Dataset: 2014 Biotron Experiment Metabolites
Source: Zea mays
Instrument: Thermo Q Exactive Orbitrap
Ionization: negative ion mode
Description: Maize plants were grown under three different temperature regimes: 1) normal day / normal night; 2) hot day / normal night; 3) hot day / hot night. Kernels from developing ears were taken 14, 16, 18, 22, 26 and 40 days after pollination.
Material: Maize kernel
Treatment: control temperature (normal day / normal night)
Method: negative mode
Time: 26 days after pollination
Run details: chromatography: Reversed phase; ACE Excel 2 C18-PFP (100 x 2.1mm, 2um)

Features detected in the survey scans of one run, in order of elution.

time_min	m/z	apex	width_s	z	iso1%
13.38	313.2386	2.4e5	8	1	20
13.39	725.3970	2.4e5	4	1	43
13.39	179.0558	2.3e5	377	-	-
13.39	308.0753	8.2e4	5	1	19
13.39	381.2259	4.6e4	8	1	28
13.39	208.0541	3.6e4	324	-	-
13.40	793.3831	5.2e4	4	-	-
13.40	389.1720	4.7e4	4	1	28
13.41	699.3825	3.3e5	4	1	40
13.41	262.0693	3.9e4	5	-	-
13.42	767.3700	6.7e4	4	-	-
13.43	113.1100	3.6e4	5	-	-
13.44	285.2068	3.5e5	5	1	19
13.45	112.9724	8.8e4	31	-	-
13.45	90.9937	4.4e4	29	-	-
13.45	211.1336	3.3e4	5	-	-
13.46	140.9861	1.5e5	3	-	-
13.47	551.2595	3.9e5	7	1	25
13.47	619.2480	1.0e5	7	1	33
13.47	465.2142	6.2e4	4	1	27
13.47	421.2263	1.0e5	4	1	23
13.47	687.2350	4.2e4	6	-	-
13.48	96.9597	1.5e5	3	-	-
13.49	271.2276	5.2e4	10	1	23
13.50	441.2528	2.3e5	5	1	26
13.50	101.0240	8.5e4	14	-	-
13.51	322.9140	3.3e4	26	-	-
13.51	485.2777	1.9e5	11	1	21
13.51	140.9861	1.4e5	2	-	-
13.51	553.2659	4.0e4	5	-	-
13.52	312.1715	1.3e5	9	1	11
13.52	300.1239	4.6e4	5	-	-
13.53	529.3039	5.5e4	4	1	34
13.54	75.0080	7.9e4	21	-	-
13.54	573.3319	3.5e4	5	1	29
13.55	544.9670	1.9e5	15	1	13
13.55	96.9597	1.5e5	22	-	-
13.56	379.1552	7.7e4	10	1	22
13.56	724.2269	3.6e4	5	-	-
13.57	588.2531	2.5e5	5	1	27
13.57	510.2365	3.6e4	5	-	-
13.57	656.2390	7.9e4	4	1	26
13.58	363.0903	3.7e4	6	-	-
13.60	725.3974	1.3e5	5	1	36
13.60	112.9822	1.3e5	15	-	-
13.60	478.2941	1.3e5	4	1	26
13.60	269.2116	9.5e4	5	1	16
13.60	112.9545	5.5e4	17	-	-
13.61	140.9861	1.5e5	7	-	-
13.62	87.0082	2.0e5	15	-	-
13.62	283.1913	4.0e4	6	-	-
13.63	501.2242	2.7e5	12	1	30
13.63	569.2108	8.1e4	12	-	-
13.64	416.3382	4.6e4	4	-	-
13.65	413.1196	3.9e4	5	-	-
13.65	345.1317	1.6e5	5	1	18
13.67	629.3164	1.8e5	5	1	32
13.68	140.9861	1.4e5	3	-	-
13.68	327.1966	1.0e5	4	1	21
13.68	597.2878	9.6e4	5	1	40
13.68	551.2986	7.0e4	4	1	27
13.68	510.2910	3.6e4	12	-	-
13.68	697.3022	3.4e4	4	1	33
13.71	509.2882	1.3e5	12	-	-
13.71	247.1335	7.2e4	6	1	24
13.71	363.2149	7.1e4	4	1	20
13.72	295.2272	4.2e5	5	1	18
13.72	113.0177	5.6e4	16	-	-
13.73	140.9861	1.6e5	3	-	-
13.74	142.9817	9.9e4	29	-	-
13.75	140.9861	1.5e5	1	-	-
13.75	259.0354	8.3e4	6	1	16
13.75	112.9534	5.5e4	5	-	-
13.76	89.0240	2.3e5	38	-	-
13.76	323.1896	1.0e5	5	1	19
13.76	478.2941	2.1e5	5	1	29
13.77	546.2816	4.6e4	5	-	-
13.78	256.0980	6.6e4	5	-	-
13.78	144.9771	5.0e4	51	-	-
13.78	140.9861	1.6e5	2	-	-
13.79	112.9725	8.4e4	13	-	-
13.79	90.9938	4.5e4	17	-	-
13.80	381.2259	5.3e4	5	-	-
13.80	313.2386	3.9e5	5	1	21
13.80	112.9544	4.8e4	2	-	-
13.83	543.3385	8.4e4	7	-	-
13.83	598.2889	7.5e4	9	-	-
13.83	812.2820	6.1e4	8	-	-
13.84	91.0127	4.1e4	13	-	-
13.84	561.3268	4.1e5	5	1	36
13.84	744.2941	1.9e5	8	1	28
13.84	629.3158	6.0e4	5	-	-
13.84	592.3020	4.9e4	5	-	-
13.84	666.2775	3.9e4	8	1	35
13.85	530.3017	1.8e5	9	1	25
13.85	75.0080	7.5e4	152	-	-
13.87	477.0241	1.7e5	8	-	-
13.87	363.0311	1.0e5	8	1	20
13.87	365.2304	3.9e4	8	-	-
13.88	297.2434	2.7e5	6	1	21
13.88	98.9716	6.3e4	12	-	-
13.88	144.9771	5.3e4	2	-	-
13.88	129.0194	4.3e4	23	-	-
13.88	271.2276	3.8e4	5	-	-
13.88	399.0070	5.9e4	8	-	-
13.88	788.5123	4.4e4	3	1	36
13.88	478.0267	4.2e4	6	-	-
13.89	480.3109	6.0e4	8	-	-
13.90	222.0771	8.0e4	6	1	16
13.90	429.1538	7.6e4	7	-	-
13.90	407.2906	7.5e4	5	1	29
13.91	361.1669	3.0e5	7	1	19
13.91	367.2158	6.0e4	5	-	-
13.91	113.0176	4.6e4	6	-	-
13.91	101.0241	9.1e4	85	-	-
13.92	529.3007	1.5e5	4	-	-
13.94	87.0082	1.9e5	21	-	-
13.94	267.1962	5.3e4	7	1	26
13.94	485.1785	4.9e4	24	1	36
13.95	113.0177	5.6e4	4	-	-
13.96	325.2381	3.4e4	5	-	-
13.97	140.9861	1.6e5	11	-	-
13.97	309.2067	1.4e5	6	1	23
13.98	112.9548	4.0e4	3	-	-
13.98	411.2425	3.3e4	5	-	-
14.00	243.1962	1.3e5	5	1	21
14.00	113.0164	4.4e4	2	-	-
14.00	112.9534	5.7e4	13	-	-
14.01	339.2539	4.2e4	6	-	-
14.02	311.2226	3.7e5	9	1	21
14.02	113.0172	5.9e4	4	-	-
14.03	165.0407	7.7e4	7	-	-
14.03	379.2094	7.1e4	6	1	25
14.04	702.3217	7.0e4	7	1	38
14.04	641.1222	3.7e4	7	-	-
14.04	634.3326	1.9e5	7	1	37
14.04	233.1545	1.8e5	5	1	19
14.05	112.9723	7.8e4	2	-	-
14.05	373.0704	4.8e4	8	-	-
14.07	140.9861	1.8e5	7	-	-
14.07	271.2275	4.7e4	5	-	-
14.08	96.9597	1.3e5	65	-	-
14.08	257.1312	1.2e5	4	1	16
14.08	225.1495	6.7e4	5	1	18
14.08	90.9938	3.7e4	10	-	-
14.09	267.1600	1.6e5	5	1	15
14.09	91.0128	3.6e4	14	-	-
14.10	489.3078	5.1e4	4	-	-
14.11	349.2055	5.0e4	6	-	-
14.12	140.9861	1.7e5	3	-	-
14.12	393.1715	8.7e4	9	-	-
14.12	241.1807	4.0e4	5	-	-
14.13	112.9547	4.8e4	8	-	-
14.14	487.2913	6.9e4	5	1	29
14.14	573.2899	1.2e5	5	1	29
14.15	641.2764	3.7e4	4	1	27
14.16	113.0174	5.5e4	9	-	-
14.16	537.3284	4.9e4	4	-	-
14.16	140.9861	1.9e5	9	-	-
14.16	267.1962	1.9e5	5	1	16
14.17	83.0357	4.3e4	124	-	-
14.20	104.9537	2.5e5	74	-	-
14.20	374.9055	4.2e4	51	-	-
14.21	325.2381	1.2e5	5	1	25
14.22	112.9986	2.4e5	6	-	-
14.23	87.0082	1.8e5	36	-	-
14.23	594.9632	1.1e5	14	1	14
14.23	307.1951	5.1e4	7	-	-
14.26	361.2057	6.4e4	4	-	-
14.26	120.9963	3.7e4	5	-	-
14.26	293.2121	1.6e5	7	1	21
14.26	937.6106	3.5e4	49	1	54
14.28	112.9725	8.2e4	8	-	-
14.29	112.9533	5.4e4	8	-	-
14.29	405.1918	8.0e4	4	1	22
14.29	871.5522	3.5e4	103	-	-
14.30	347.0590	5.4e4	5	-	-
14.31	409.2361	1.6e5	10	1	21
14.31	271.2275	9.3e4	5	1	25
14.31	291.1598	4.1e4	6	-	-
14.31	366.2646	3.7e4	4	1	31
14.32	425.1057	3.0e5	6	1	32
14.32	408.2747	7.2e4	4	1	23
14.32	140.9861	1.6e5	3	-	-
14.32	407.1873	6.8e4	19	-	-
14.32	112.9536	5.6e4	4	-	-
14.33	394.2597	4.3e4	4	-	-
14.34	531.3175	3.5e4	5	-	-
14.34	113.0168	5.1e4	3	-	-
14.35	265.1266	2.4e5	5	1	17
14.35	563.3438	1.1e5	5	1	24
14.35	383.2918	3.9e4	5	1	25
14.35	194.0767	3.6e4	5	-	-
14.37	537.3283	4.2e4	3	-	-
14.38	112.9545	5.1e4	2	-	-
14.39	299.2589	1.2e5	10	1	20
14.41	197.9628	4.3e4	82	-	-
14.42	235.1699	3.8e4	5	-	-
14.43	112.9722	7.0e4	2	-	-
14.43	239.0675	2.0e5	5	1	12
